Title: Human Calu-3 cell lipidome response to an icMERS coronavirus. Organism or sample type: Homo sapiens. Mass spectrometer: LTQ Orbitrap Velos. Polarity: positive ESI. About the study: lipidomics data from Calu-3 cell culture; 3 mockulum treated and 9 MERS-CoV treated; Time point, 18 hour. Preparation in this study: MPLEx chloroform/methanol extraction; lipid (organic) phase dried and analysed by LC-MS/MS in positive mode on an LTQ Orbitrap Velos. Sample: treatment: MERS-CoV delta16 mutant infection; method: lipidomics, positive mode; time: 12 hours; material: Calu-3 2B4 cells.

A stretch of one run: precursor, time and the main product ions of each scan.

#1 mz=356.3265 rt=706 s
128.9820 90
149.0732 91
189.1399 148
190.1516 201
192.1306 140
206.1286 87
233.1313 115
255.1357 83
256.2463 275
268.0129 214
296.3325 208
297.0663 83
298.3282 110
299.2881 312
300.2063 216
310.3323 220
311.2917 124
318.3665 213
320.2435 138
324.2596 195
338.3626 999
339.3047 450

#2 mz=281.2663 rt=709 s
166.0840 30
245.2022 198
246.1916 438
263.2157 501
264.1979 999

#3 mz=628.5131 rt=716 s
140.0073 47
474.3737 42
489.4281 216
490.4257 35
515.4384 48
516.4534 999
517.4250 146

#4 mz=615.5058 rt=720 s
286.1932 129
311.3557 156
320.2535 999
320.8682 165
445.4278 128
447.3668 143
457.4499 127
502.5711 350
503.4453 271
530.3555 189
531.3270 250
539.2436 182
543.7295 141
555.3770 244
556.2363 192
556.9169 152
557.8864 147
580.3995 146
585.8867 355
597.4220 592
598.3961 656
599.5721 457

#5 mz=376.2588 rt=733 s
209.1648 103
291.0057 81
292.3151 999
293.2023 715
294.1932 168
302.3042 379
303.3122 75
306.2804 159
319.2456 206
320.1322 979
321.0828 56
358.2545 888
359.3383 356

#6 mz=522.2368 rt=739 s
227.0316 38
337.3070 40
377.2230 58
422.2117 39
446.2458 35
449.0818 999
462.1170 80
464.1866 47
466.2145 115
490.2494 34
503.7067 84
504.3381 287
505.2274 440
506.4443 36

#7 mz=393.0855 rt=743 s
151.0159 48
163.0157 115
175.0156 45
207.1130 136
224.1405 56
227.0472 32
239.0474 77
307.1847 121
308.1975 485
309.2009 231
337.0243 999
374.2443 180
375.2478 105
393.0871 511

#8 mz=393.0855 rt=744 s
289.1883 36
290.1799 64
294.2383 53
307.2510 101
308.2329 375
309.2189 170
333.3179 34
337.0644 559
374.2928 946
375.2952 999
376.3108 581

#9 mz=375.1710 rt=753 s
263.0471 260
319.1096 998
375.1725 999

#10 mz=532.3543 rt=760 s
431.2219 244
487.3116 999
515.4428 108
532.3497 138

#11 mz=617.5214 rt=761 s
363.3041 97
371.3459 102
372.8195 140
397.8838 101
421.3696 133
425.2967 90
477.1795 189
487.4221 175
501.1396 101
532.3173 842
545.3637 158
557.1399 105
559.4051 999
571.0208 105
573.3708 190
574.3577 200
581.4930 90
582.3355 115
599.3021 642
600.4242 545
601.3115 229
617.5190 740

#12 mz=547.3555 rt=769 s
160.8614 41
305.0905 37
319.2773 35
322.2378 38
353.2527 36
361.3747 48
362.3751 228
448.3494 62
462.7327 75
471.1782 39
487.3036 999
488.3161 171
489.2958 65
491.4617 39
503.5549 34
504.6685 42
512.2574 36
520.8293 36
524.9221 39
529.1974 198
530.3691 173
538.7570 93

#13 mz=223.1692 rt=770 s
83.0829 37
95.1102 44
105.0003 76
107.0659 43
109.0788 69
123.1268 50
125.1025 41
126.9740 44
139.0493 54
147.1156 57
149.1308 47
151.0631 39
153.0924 85
163.0848 113
165.1726 80
167.1225 58
177.0909 92
182.0371 44
187.1449 124
205.1111 999
206.1194 130
206.9810 253

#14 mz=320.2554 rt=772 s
263.0703 407
264.0574 999
285.3109 35
301.3301 37
302.2972 107
303.3317 80

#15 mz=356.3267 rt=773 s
148.1224 64
149.0600 148
150.0629 77
233.1171 128
234.1209 278
254.1203 51
268.0018 59
269.0746 51
282.1342 104
285.0064 62
300.2991 48
310.1895 128
318.2409 999
320.2397 79

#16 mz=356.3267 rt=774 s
103.0485 55
190.0248 49
233.1596 120
234.1424 399
256.1312 106
271.0488 79
274.1151 59
280.7650 56
282.1891 87
284.2219 102
296.2462 100
298.9463 64
300.1888 92
302.2875 59
308.3703 58
312.0504 73
314.1904 100
318.2484 999
320.2440 118
321.1633 71
338.2439 842
339.2293 258

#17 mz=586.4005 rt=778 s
195.0233 690
263.1885 175
307.2202 406
392.2824 193
431.3340 144
474.4956 137
486.7705 267
487.4427 817
523.4562 182
526.4822 934
527.3775 147
528.5055 142
530.7971 224
531.4731 213
544.3555 277
545.3193 197
550.3246 123
551.4177 177
568.3965 780
569.4003 999
571.7751 167
577.2036 161

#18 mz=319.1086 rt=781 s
263.0473 999
319.1099 622

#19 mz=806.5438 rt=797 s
136.1337 32
195.9973 38
320.2563 756
345.8239 31
458.2207 37
509.2796 999
531.2541 43
580.7158 32
607.5607 114
651.5196 40
719.4596 107

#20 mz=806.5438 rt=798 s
320.2969 999
509.3823 480
606.6703 37
607.6392 165
621.7877 34
788.6677 49

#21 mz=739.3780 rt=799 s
195.0622 175
381.0912 131
409.3388 62
442.3191 158
476.2288 70
531.2719 74
545.4045 999
554.8815 56
559.2885 59
581.2875 54
641.6534 95
655.4071 55
662.5439 57
672.0291 82
679.3831 172
681.1815 247
694.7352 88
700.2808 60
713.4140 69
717.7715 54
721.2798 313
721.9060 207

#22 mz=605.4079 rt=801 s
265.2762 100
509.3776 66
546.4713 157
547.4370 999

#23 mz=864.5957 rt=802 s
353.2317 107
531.2697 382
567.3571 698
653.7527 108
658.5652 119
665.3112 412
668.4324 76
679.6369 999
704.3943 86
744.3459 147
763.5375 281
764.3491 117
766.5442 80
774.8287 128
777.4443 506
787.0508 93
805.3802 184
806.5656 751
827.6857 85
829.7421 126
836.8515 99
847.6419 338

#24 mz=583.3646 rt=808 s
195.0616 82
289.3222 72
383.8388 64
452.2870 99
460.4294 62
482.3768 82
487.1492 63
495.3173 69
498.3636 84
499.3667 95
507.3071 72
509.2943 68
523.3403 115
525.3710 999
537.6606 59
547.4419 68
548.6547 117
553.8262 92
556.0640 123
565.5020 326
566.5776 445
574.9224 66

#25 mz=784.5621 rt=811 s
208.0772 325
245.2653 195
296.3667 435
297.3452 296
298.3568 421
487.3915 499
489.2753 231
531.3050 299
577.6451 345
585.5172 311
599.6055 456
687.4168 256
697.6273 270
700.5683 229
724.6423 895
725.5997 456
726.6129 230
727.7312 176
738.6924 190
740.4687 558
766.7703 442
767.5746 999

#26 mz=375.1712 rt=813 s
263.0473 466
319.1098 999
375.1729 594

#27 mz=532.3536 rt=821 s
319.1100 119
320.1127 133
375.1726 457
376.1757 999
431.2357 63
432.2383 255

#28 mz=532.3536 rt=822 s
431.2585 63
432.2725 216
487.5231 150
488.3487 999

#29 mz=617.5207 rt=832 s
320.2142 999
532.2638 96
545.3453 68
559.4467 139
599.5801 59

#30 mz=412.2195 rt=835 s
257.0901 35
313.1529 196
355.1508 999
356.1587 774
369.2153 50
412.2211 755

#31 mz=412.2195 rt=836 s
313.1424 99
355.1902 330
356.1637 999
357.1908 52
369.3169 128

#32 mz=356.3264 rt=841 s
139.0951 44
163.0811 82
183.0959 54
217.0409 92
227.0925 53
234.2186 162
259.0746 63
268.0650 102
269.0663 143
283.2976 64
284.3250 103
296.2004 114
298.1301 81
299.1320 95
300.2632 163
311.2523 63
313.2041 219
318.2822 212
320.2847 226
338.2821 999
339.2061 331
340.1513 56

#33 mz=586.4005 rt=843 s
195.0710 428
267.1266 102
353.2532 125
387.4167 148
391.2354 105
392.2992 147
411.3520 96
415.2855 102
431.2956 184
487.4186 816
500.8908 96
526.3993 528
527.4527 123
528.5190 158
530.4977 222
541.5690 96
543.3364 109
545.3885 140
551.5000 152
563.1784 147
568.7841 838
569.5021 999

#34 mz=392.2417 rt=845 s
306.1816 118
307.1850 410
308.1874 539
364.2496 20
374.2423 38
392.2453 999

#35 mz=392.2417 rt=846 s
224.0613 32
289.1836 60
290.1936 110
306.1944 300
307.1975 999
308.1699 674
309.1418 73
363.2623 50
364.2758 30
374.2704 598

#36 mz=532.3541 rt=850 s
431.2842 234
487.3285 999
515.4487 72

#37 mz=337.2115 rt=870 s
95.1102 147
123.0391 87
135.0427 168
195.1764 215
203.2313 355
209.2268 233
211.0870 94
239.2353 47
251.0271 170
281.2710 267
291.3139 184
301.1549 71
305.3661 82
319.2722 999
320.2077 136

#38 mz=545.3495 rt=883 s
266.1789 188
282.2164 392
284.0943 734
343.2697 76
371.2526 77
410.1375 84
433.2513 121
457.4434 131
459.1047 86
460.2376 127
461.3403 101
463.2449 116
469.4449 99
473.6691 98
485.3485 230
487.3934 118
489.2797 105
509.2789 224
521.7120 84
527.2955 999
528.2351 456
536.9146 94

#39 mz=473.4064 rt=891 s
237.1442 192
248.0139 302
279.2828 270
323.3114 117
343.3789 119
370.0998 196
385.3004 225
389.0023 362
392.2894 121
399.4268 269
413.4357 383
414.1382 109
415.3405 194
417.3147 694
418.2834 110
429.3571 336
431.3143 863
437.3268 194
446.0584 121
455.3275 999
456.3277 999
465.5479 199

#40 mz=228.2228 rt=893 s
191.1439 68
192.1815 88
193.1587 414
210.2067 165
211.1628 999

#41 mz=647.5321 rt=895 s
140.1468 33
396.3946 52
460.5017 79
508.4661 758
509.5179 54
526.5485 83
534.5298 37
535.4882 999
536.5923 75
600.6289 361
601.6943 51
629.6295 123
630.6411 34

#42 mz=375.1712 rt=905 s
263.0470 251
319.1096 999
375.1725 967

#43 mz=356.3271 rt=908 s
271.1846 48
286.0109 38
320.2564 999

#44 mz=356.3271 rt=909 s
227.2081 43
267.2031 32
268.1125 39
271.2190 54
300.2468 36
320.3190 999
338.3039 185
339.3939 144

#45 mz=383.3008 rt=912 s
139.1397 67
149.0369 185
205.1685 63
233.2224 69
245.2471 69
247.1693 92
251.2538 267
261.1789 436
267.2592 217
271.1948 185
295.2209 205
309.3195 388
311.3166 90
313.3157 213
321.2133 65
323.2940 520
324.2893 165
325.3834 177
327.2515 98
355.4258 63
365.2321 999
366.3927 80

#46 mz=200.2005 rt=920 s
102.0911 9
200.2010 999

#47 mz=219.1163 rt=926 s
91.0504 803
97.0729 72
106.9698 123
121.1486 46
123.0277 85
125.0785 60
135.0906 125
137.1408 62
141.0488 438
145.1361 96
149.0444 409
150.1684 43
151.0592 99
158.1202 46
159.0937 229
161.0617 187
163.1560 412
175.0612 70
177.1769 315
178.0381 538
191.1516 260
201.1234 999

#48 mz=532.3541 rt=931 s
319.1090 43
375.1725 999
431.2347 875
487.2977 305
532.3541 244

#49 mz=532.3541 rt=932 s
431.2451 250
487.3295 999
488.0292 35
532.3520 173

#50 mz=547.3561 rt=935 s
487.4081 109
505.3223 191
529.4540 105
530.4410 999

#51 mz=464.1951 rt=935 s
140.1422 378
150.9899 364
251.8555 334
270.2440 870
275.0118 475
277.8788 343
408.1090 999

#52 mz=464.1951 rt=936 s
270.2898 58
348.4057 35
371.2646 37
404.2129 89
406.2500 43
407.2035 48
408.1594 189
433.1715 33
446.3655 275
447.1793 999

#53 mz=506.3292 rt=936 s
320.1127 104
321.1182 42
375.1729 121
376.1760 629
377.1789 999
432.2391 162
433.2418 542
489.3024 112

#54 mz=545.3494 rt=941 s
184.0027 999
185.0276 110
266.1637 36
485.3945 53
526.5402 213
527.3703 739
528.1950 59
536.4888 37

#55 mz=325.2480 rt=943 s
114.0341 43
128.0166 77
138.0518 30
152.0374 50
253.2462 97
277.2361 41
289.2571 204
290.2201 999
294.2622 329
307.2726 351
308.2847 83

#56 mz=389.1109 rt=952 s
98.9569 880
110.9957 703
123.0812 996
175.9324 749
188.8715 752
216.9617 953
249.7854 832
320.1627 771
387.4622 999

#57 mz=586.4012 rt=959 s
387.3250 43
412.4627 49
431.2109 289
487.2860 943
488.1585 40
502.4609 85
525.2587 143
526.2856 538
527.3474 144
528.3166 81
530.4695 51
531.2411 61
543.0758 56
544.3174 81
545.2705 85
550.4325 99
551.5424 61
568.5547 246
569.5162 999
570.7463 89
571.5883 37
577.4790 109

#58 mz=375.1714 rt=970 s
263.0473 454
319.1098 999
375.1729 591

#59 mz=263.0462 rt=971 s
95.0711 66
105.0585 39
108.8441 51
121.1137 41
123.1493 46
133.1639 63
135.1812 32
146.9876 47
149.0786 134
163.1869 93
165.1035 46
183.1501 75
189.1750 110
203.1752 64
217.1958 39
245.2594 999

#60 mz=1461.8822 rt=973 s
953.4216 999
1143.1866 154
1400.0132 944
1414.8450 849
1418.2900 421

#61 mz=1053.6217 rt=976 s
485.3632 69
509.3596 228
531.2402 41
546.3657 144
566.4655 38
567.4523 161
585.2767 50
719.7139 39
762.1992 33
825.9396 23
916.1951 34
933.5091 26
935.5406 37
953.7804 41
967.9627 24
993.5023 151
995.7129 224
997.4839 196
998.6420 112
1018.9291 33
1036.5234 67
1053.6118 999

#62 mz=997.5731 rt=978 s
509.3978 494
510.4624 999
511.3904 777
531.4221 55
547.4703 39
845.1775 71
855.7006 32
857.6628 124
912.8448 65
953.5864 33
966.7889 36
967.8876 32
980.7491 124
985.9756 67

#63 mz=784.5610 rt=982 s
207.9845 68
263.2766 42
280.2990 84
281.3291 77
298.2416 999
431.3979 35
487.4531 241
563.7207 38
577.8008 43
686.7689 51
697.7664 39
699.4059 53
724.6216 60
725.6594 55
728.6546 330
740.0392 38
749.5160 46
756.6107 32
765.3976 31
766.6334 630
767.6765 164
782.3530 31
